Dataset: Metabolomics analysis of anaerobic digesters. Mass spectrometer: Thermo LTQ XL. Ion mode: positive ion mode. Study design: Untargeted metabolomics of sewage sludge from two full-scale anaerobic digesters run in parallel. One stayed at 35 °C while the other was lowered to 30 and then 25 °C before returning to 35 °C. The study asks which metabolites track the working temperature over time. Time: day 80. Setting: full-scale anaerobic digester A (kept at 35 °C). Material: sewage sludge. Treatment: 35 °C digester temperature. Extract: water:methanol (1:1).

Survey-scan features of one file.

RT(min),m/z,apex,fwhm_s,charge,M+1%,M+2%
9.60,196.952,9.0e4,61,-,-,-
9.60,219.133,2.6e4,18,-,-,-
9.60,223.074,1.6e4,13,-,-,-
9.60,398.002,1.4e4,28,-,-,-
9.60,104.107,1.3e4,38,-,-,-
9.60,651.403,1.1e4,26,-,-,-
9.62,364.284,1.9e4,10,-,-,-
9.62,220.075,1.4e4,10,-,-,-
9.62,430.302,1.2e4,12,-,-,-
9.62,269.101,9.2e3,35,-,-,-
9.63,145.108,2.6e4,9,-,-,-
9.63,286.123,2.1e4,13,-,-,-
9.63,243.287,7.9e3,5,-,-,-
9.65,219.017,8.2e4,49,-,-,-
9.65,708.361,1.1e4,11,-,-,-
9.66,697.897,1.7e4,13,2,69,-
9.66,112.896,1.4e4,18,-,-,-
9.66,274.175,1.2e4,12,-,-,-
9.66,164.140,7.9e3,9,-,-,-
9.68,286.127,1.2e4,16,-,-,-
9.68,200.027,7.9e3,6,-,-,-
9.69,64.015,4.0e5,8,-,-,-
9.69,60.044,3.6e5,8,-,-,-
9.69,136.940,2.0e5,7,-,-,-
9.69,384.081,2.4e4,55,-,-,-
9.69,146.094,1.1e4,16,-,-,-
9.69,214.083,9.1e3,31,-,-,-
9.69,350.068,8.9e3,6,-,-,-
9.71,212.086,2.1e4,15,-,-,-
9.71,77.071,9.6e3,20,-,-,-
9.72,118.086,2.1e5,4,-,-,-
9.72,203.138,4.8e4,15,-,-,-
9.74,88.075,1.0e5,43,-,-,-
9.74,286.130,1.1e4,8,-,-,-
9.75,286.098,1.3e4,31,-,-,-
9.75,511.214,1.3e4,18,-,-,-
9.75,687.934,8.4e3,20,-,-,-
9.77,286.107,4.5e4,14,-,-,-
9.77,79.990,1.8e4,5,-,-,-
9.77,709.444,1.5e4,11,-,-,-
9.77,324.062,1.2e4,7,-,-,-
9.77,546.399,7.7e3,19,-,-,-
9.78,268.103,2.9e4,27,-,-,-
9.78,199.038,2.7e4,39,-,-,-
9.78,114.091,1.4e4,11,-,-,-
9.78,241.049,1.3e4,17,-,-,-
9.78,237.979,9.0e3,22,-,-,-
9.80,64.015,4.0e5,6,-,-,-
9.80,165.109,1.3e5,19,1,8,-
9.80,316.063,3.9e4,11,-,-,-
9.80,260.160,1.8e4,18,-,-,-
9.80,463.302,1.6e4,109,-,-,-
9.80,164.099,1.0e4,27,-,-,-
9.80,698.397,9.0e3,5,-,-,-
9.81,305.047,1.1e5,19,-,-,-
9.81,120.966,9.5e4,46,-,-,-
9.81,325.072,5.6e4,29,-,-,-
9.81,349.084,4.2e4,16,-,-,-
9.81,288.117,2.4e4,43,-,-,-
9.81,309.098,1.8e4,20,-,-,-
9.81,124.094,1.2e4,20,-,-,-
9.81,307.042,9.9e3,18,-,-,-
9.81,222.151,9.9e3,14,-,-,-
9.81,555.242,8.9e3,6,-,-,-
9.83,332.057,3.5e5,16,1,7,7
9.83,158.984,1.1e4,7,-,-,-
9.84,60.044,4.1e5,6,-,-,-
9.84,326.067,4.0e4,31,-,-,-
9.84,741.922,1.1e4,11,-,-,-
9.84,286.254,7.9e3,28,-,-,-
9.86,165.109,1.4e5,4,-,-,-
9.86,74.096,1.3e5,52,-,-,-
9.86,322.073,6.4e4,19,-,-,-
9.86,370.013,4.0e4,16,-,-,-
9.86,310.092,1.4e4,8,-,-,-
9.86,204.015,1.4e4,55,-,-,-
9.86,354.040,1.3e4,18,-,-,-
9.86,59.061,9.3e3,13,-,-,-
9.86,719.909,9.2e3,12,-,-,-
9.86,406.202,9.1e3,9,-,-,-
9.87,130.158,7.5e4,53,-,-,-
9.87,218.033,4.0e4,51,-,-,-
9.87,178.125,3.4e4,45,-,-,-
9.87,299.036,1.5e4,12,-,-,-
9.87,72.080,1.4e4,6,-,-,-
9.87,198.950,8.2e3,6,-,-,-
9.87,599.265,7.9e3,12,-,-,-
9.89,192.141,7.2e4,63,1,12,-
9.89,180.978,3.4e4,61,-,-,-
9.89,104.992,2.6e4,6,-,-,-
9.89,435.250,1.6e4,55,-,-,-
9.89,105.042,1.4e4,13,-,-,-
9.90,222.004,1.6e4,28,-,-,-
9.90,731.458,1.3e4,8,-,-,-
9.90,144.982,1.3e4,19,-,-,-
9.92,176.139,4.2e5,9,-,-,-
9.92,224.069,5.2e4,17,-,-,-
9.92,77.071,1.3e4,6,-,-,-
9.93,308.095,2.1e5,36,1,8,-
9.93,325.073,5.4e4,6,-,-,-
9.93,104.992,2.6e4,21,-,-,-
9.93,204.141,1.9e4,38,-,-,-
9.93,156.042,1.7e4,9,-,-,-
9.93,262.025,9.9e3,11,-,-,-
9.93,327.029,8.7e3,10,-,-,-
9.93,752.388,7.8e3,5,-,-,-
9.95,326.068,4.3e4,6,-,-,-
9.95,286.108,3.9e4,7,-,-,-
9.95,189.123,2.0e4,14,-,-,-
9.95,364.091,1.8e4,20,-,-,-
9.95,508.324,1.6e4,8,-,-,-
9.95,480.279,1.6e4,6,-,-,-
9.95,256.964,1.4e4,25,-,-,-
9.95,306.050,9.5e3,12,-,-,-
9.95,553.207,8.9e3,12,-,-,-
9.95,77.004,8.6e3,11,-,-,-
9.95,114.892,7.9e3,5,-,-,-
9.96,88.075,8.9e4,36,-,-,-
9.96,479.276,2.8e4,63,-,-,-
9.96,286.100,2.0e4,18,-,-,-
9.96,83.060,8.1e3,16,-,-,-
9.96,372.346,7.9e3,9,-,-,-
9.97,60.044,3.8e5,9,-,-,-
9.97,164.106,7.2e4,13,-,-,-
9.97,197.059,3.6e4,12,-,-,-
9.97,164.103,2.6e4,20,-,-,-
9.97,288.119,2.3e4,9,-,-,-
9.97,164.118,2.1e4,5,-,-,-
9.97,117.113,1.3e4,12,-,-,-
9.97,164.120,1.2e4,8,-,-,-
9.97,246.144,1.0e4,11,-,-,-
9.97,285.973,8.0e3,30,-,-,-
9.99,263.178,6.5e4,4,-,-,-
9.99,281.189,5.3e4,4,-,-,-
9.99,609.175,2.1e4,7,-,-,-
9.99,378.979,1.5e4,4,-,-,-
9.99,104.107,1.2e4,23,-,-,-
9.99,205.118,9.6e3,8,-,-,-
10.00,165.109,2.5e5,9,-,-,-
10.00,449.216,7.6e4,4,-,-,-
10.00,330.151,2.1e4,4,-,-,-
10.00,119.089,1.8e4,17,-,-,-
10.02,247.057,1.8e4,9,-,-,-
10.02,222.112,1.1e4,6,-,-,-
10.02,150.094,1.1e4,30,-,-,-
10.03,302.914,2.5e4,4,-,-,-
10.03,164.115,2.4e4,20,-,-,-
10.03,146.093,2.2e4,15,-,-,-
10.03,242.087,1.5e4,30,-,-,-
10.03,158.984,8.6e3,12,-,-,-
10.05,151.096,9.0e3,32,-,-,-
10.05,378.321,8.1e3,4,-,-,-
10.06,320.103,7.6e4,9,-,-,-
10.06,361.120,1.5e4,19,-,-,-
10.08,303.059,1.7e5,7,-,-,-
10.08,303.057,1.4e5,5,-,-,-
10.08,303.077,1.2e5,19,-,-,-
10.08,320.082,4.2e4,6,-,-,-
10.08,320.108,2.4e4,19,-,-,-
10.08,307.059,2.2e4,17,-,-,-
10.08,286.123,2.2e4,6,-,-,-
10.08,324.085,1.2e4,7,-,-,-
10.09,605.127,3.0e5,11,1,19,16
10.09,268.097,4.8e4,10,-,-,-
10.09,414.321,2.4e4,23,-,-,-
10.09,305.056,1.7e4,11,-,-,-
10.11,304.063,7.0e4,8,-,-,-
10.11,321.090,4.3e4,12,-,-,-
10.11,66.149,1.3e4,72,-,-,-
10.11,301.847,1.3e4,8,-,-,-
10.11,194.579,1.2e4,27,-,-,-
10.11,306.059,1.1e4,5,-,-,-
10.11,270.093,1.1e4,28,-,-,-
10.12,165.109,8.0e4,4,-,-,-
10.12,502.372,2.3e4,22,-,-,-
10.12,451.064,1.8e4,7,-,-,-
10.12,362.105,1.6e4,20,-,-,-
10.12,82.096,1.3e4,7,-,-,-
10.12,304.295,8.9e3,7,-,-,-
10.14,303.060,1.5e5,14,-,-,-
10.14,303.049,4.5e4,8,-,-,-
10.14,303.028,2.2e4,9,-,-,-
10.14,303.108,2.1e4,10,-,-,-
10.14,279.159,1.6e4,17,-,-,-
10.15,268.103,7.6e4,31,-,-,-
10.15,320.012,1.2e4,16,-,-,-
10.17,303.040,3.0e4,5,-,-,-
10.17,286.254,7.6e3,4,-,-,-
10.18,303.036,1.9e4,8,-,-,-
10.18,546.399,1.5e4,12,-,-,-
10.20,326.053,1.2e4,7,-,-,-
10.21,303.080,5.9e4,12,-,-,-
10.21,320.104,5.0e4,20,-,-,-
10.23,370.295,3.1e4,20,-,-,-
10.23,302.991,3.0e4,18,-,-,-
10.23,345.169,2.6e4,4,-,-,-
10.23,229.154,2.0e4,17,-,-,-
10.23,286.183,1.0e4,8,-,-,-
10.24,458.347,2.8e4,25,-,-,-
10.24,343.023,1.8e4,17,-,-,-
